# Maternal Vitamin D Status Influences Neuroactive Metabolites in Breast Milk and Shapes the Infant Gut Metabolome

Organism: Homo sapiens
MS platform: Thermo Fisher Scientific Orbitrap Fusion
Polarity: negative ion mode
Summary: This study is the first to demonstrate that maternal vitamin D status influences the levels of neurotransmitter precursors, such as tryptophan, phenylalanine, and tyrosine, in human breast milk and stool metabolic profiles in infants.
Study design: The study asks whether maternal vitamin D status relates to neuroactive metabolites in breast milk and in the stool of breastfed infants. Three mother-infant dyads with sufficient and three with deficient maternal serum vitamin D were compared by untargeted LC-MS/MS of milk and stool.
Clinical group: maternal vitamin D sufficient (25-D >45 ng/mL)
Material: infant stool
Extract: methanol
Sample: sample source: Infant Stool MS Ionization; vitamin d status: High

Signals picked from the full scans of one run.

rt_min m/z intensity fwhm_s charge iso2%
3.60 531.1570 5.0e4 10 - -
3.60 325.1137 4.1e4 10 1 12
3.60 173.0931 4.0e4 8 - -
3.60 173.0204 3.2e4 6 - -
3.60 250.0933 2.9e4 23 - -
3.60 160.0615 2.8e4 8 - -
3.61 219.0809 3.4e4 7 - -
3.62 281.0271 1.2e5 9 1 -
3.62 215.1037 6.6e4 18 - -
3.62 147.0298 3.9e4 3 - -
3.63 245.1143 2.6e4 10 - -
3.64 188.0758 3.7e4 7 - -
3.65 575.1825 1.4e5 8 1 -
3.65 593.1930 7.9e4 9 1 8
3.65 407.0958 5.4e4 10 - -
3.65 233.9468 2.4e4 10 - -
3.66 243.0986 3.8e4 20 - -
3.66 121.0294 3.5e4 2 - -
3.67 175.0724 3.5e4 9 - -
3.68 133.0506 2.7e4 11 - -
3.70 121.0294 4.0e4 5 - -
3.70 145.0506 3.6e4 14 - -
3.71 128.0353 4.1e4 22 - -
3.71 635.2036 2.9e4 8 1 -
3.71 129.0193 1.3e5 3 - -
3.71 350.1088 2.6e4 10 1 -
3.71 647.2400 2.1e4 11 1 -
3.72 204.0876 3.0e4 16 - -
3.73 117.0192 5.2e4 4 - -
3.73 344.1095 2.1e4 10 1 -
3.75 231.9313 4.7e4 17 - -
3.76 232.9391 3.9e4 17 - -
3.76 292.1038 2.4e4 14 - -
3.76 274.9497 2.3e4 11 - -
3.78 287.9574 5.1e4 9 1 -
3.78 197.0068 3.3e4 14 - -
3.78 187.9415 3.0e4 14 - -
3.78 347.9781 2.3e4 8 - -
3.78 249.9418 2.6e4 15 - -
3.78 257.0280 2.0e4 11 - -
3.79 245.9469 4.5e4 13 - -
3.80 319.9469 4.3e4 11 - -
3.80 267.0723 2.9e4 19 - -
3.81 148.0332 8.3e4 13 1 -
3.81 246.9550 5.5e4 12 - -
3.81 234.9562 2.7e4 13 - -
3.81 321.9639 2.3e4 9 - -
3.83 325.9588 2.5e4 12 - -
3.84 177.0405 3.5e4 52 - -
3.85 144.0666 5.5e4 18 - -
3.85 103.0400 2.6e4 35 - -
3.86 223.0473 6.1e4 11 1 -
3.86 174.0408 1.0e5 21 - -
3.86 331.0357 6.5e4 12 1 -
3.86 318.0279 2.6e4 17 - -
3.87 136.0282 2.5e4 13 - -
3.90 121.0294 3.9e4 13 - -
3.90 145.0506 3.4e4 3 - -
3.91 317.0201 4.3e4 15 - -
3.91 135.0340 3.5e4 4 - -
3.91 135.0332 2.9e4 4 - -
3.91 202.0847 2.4e4 5 - -
3.91 381.0149 2.0e4 13 - -
3.92 533.2466 3.7e4 19 1 -
3.92 349.1249 3.0e4 15 - -
3.93 263.0887 4.1e4 37 - -
3.93 316.1048 2.3e4 10 - -
3.95 131.0713 4.4e4 30 - -
3.95 145.0506 3.5e4 6 - -
3.97 160.0615 7.5e4 3 - -
3.97 117.0192 4.9e4 6 - -
3.98 181.0700 7.9e4 18 - -
3.98 151.0261 6.3e4 10 - -
3.98 402.1092 2.6e4 13 - -
4.00 156.0302 3.2e4 17 - -
4.01 248.0541 2.4e4 13 - -
4.02 129.0557 8.3e4 45 - -
4.04 128.0353 9.6e4 4 - -
4.04 145.0506 3.3e4 4 - -
4.04 324.9887 2.4e4 15 - -
4.05 144.0666 5.8e4 12 - -
4.06 158.0823 1.3e5 57 - -
4.07 121.0294 4.4e4 18 - -
4.07 456.0836 2.8e4 15 - -
4.09 145.9308 7.9e4 72 - -
4.11 181.0367 6.2e4 12 - -
4.11 133.0506 6.1e4 8 1 6
4.14 130.0509 2.6e4 24 - -
4.14 245.0779 2.1e4 19 - -
4.14 206.0492 2.1e4 16 - -
4.15 202.0714 2.1e4 6 - -
4.17 161.0649 2.9e4 22 - -
4.17 133.0506 5.6e4 12 - -
4.17 117.0192 5.4e4 9 - -
4.17 278.0179 2.6e4 30 - -
4.18 275.0099 8.8e4 32 - -
4.18 406.1042 8.0e4 19 1 -
4.18 181.0367 4.9e4 6 - -
4.19 276.0175 1.0e5 27 - -
4.19 360.0986 5.5e4 23 - -
